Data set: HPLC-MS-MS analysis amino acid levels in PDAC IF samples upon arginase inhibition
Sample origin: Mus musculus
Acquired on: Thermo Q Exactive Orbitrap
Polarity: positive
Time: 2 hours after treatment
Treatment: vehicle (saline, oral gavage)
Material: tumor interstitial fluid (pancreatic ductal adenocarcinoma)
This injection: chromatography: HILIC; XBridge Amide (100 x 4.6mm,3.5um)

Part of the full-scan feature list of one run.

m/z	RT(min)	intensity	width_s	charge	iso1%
183.1619	0.12	1.4e5	9	-	-
84.0572	0.12	8.1e4	6	-	-
173.2010	0.12	6.8e4	12	-	-
141.1384	0.14	5.5e5	12	-	-
145.1697	0.14	4.7e5	15	-	-
117.1384	0.14	7.4e4	18	-	-
167.1541	0.17	2.5e5	14	1	10
238.2273	0.17	1.4e5	14	1	15
185.1645	0.17	1.2e5	14	-	-
159.1489	0.17	1.0e5	23	-	-
169.1696	0.17	5.5e4	12	-	-
210.1961	0.22	1.3e5	27	1	15
157.1333	0.27	6.1e4	38	-	-
182.1649	0.30	5.3e4	40	-	-
274.1057	0.30	3.0e4	64	-	-
84.0573	0.50	8.1e4	23	-	-
84.0573	0.63	7.8e4	9	-	-
181.0365	0.66	3.0e4	46	-	-
60.0639	0.83	4.4e4	184	-	-
84.0573	1.01	8.3e4	21	-	-
81.0422	1.09	3.6e4	29	-	-
83.0889	1.11	3.1e4	27	-	-
83.0318	1.22	3.5e4	41	-	-
84.0573	1.27	8.0e4	21	-	-
81.0463	1.34	8.2e4	8	-	-
268.9979	1.47	3.1e4	15	-	-
146.0186	1.50	1.9e5	184	-	-
83.0627	1.50	9.9e4	20	-	-
181.0215	1.50	3.2e4	35	-	-
84.0573	1.52	8.1e4	12	-	-
181.0365	1.52	3.2e4	43	-	-
84.0573	1.73	8.8e4	35	-	-
81.0423	1.75	3.5e4	35	-	-
83.0517	1.78	3.6e4	45	-	-
181.0213	1.78	3.1e4	6	-	-
181.0365	1.80	3.1e4	28	-	-
81.0472	1.88	3.6e4	26	-	-
181.0215	1.93	2.9e4	84	-	-
181.0365	2.39	3.1e4	38	-	-
84.0573	2.49	8.5e4	37	-	-
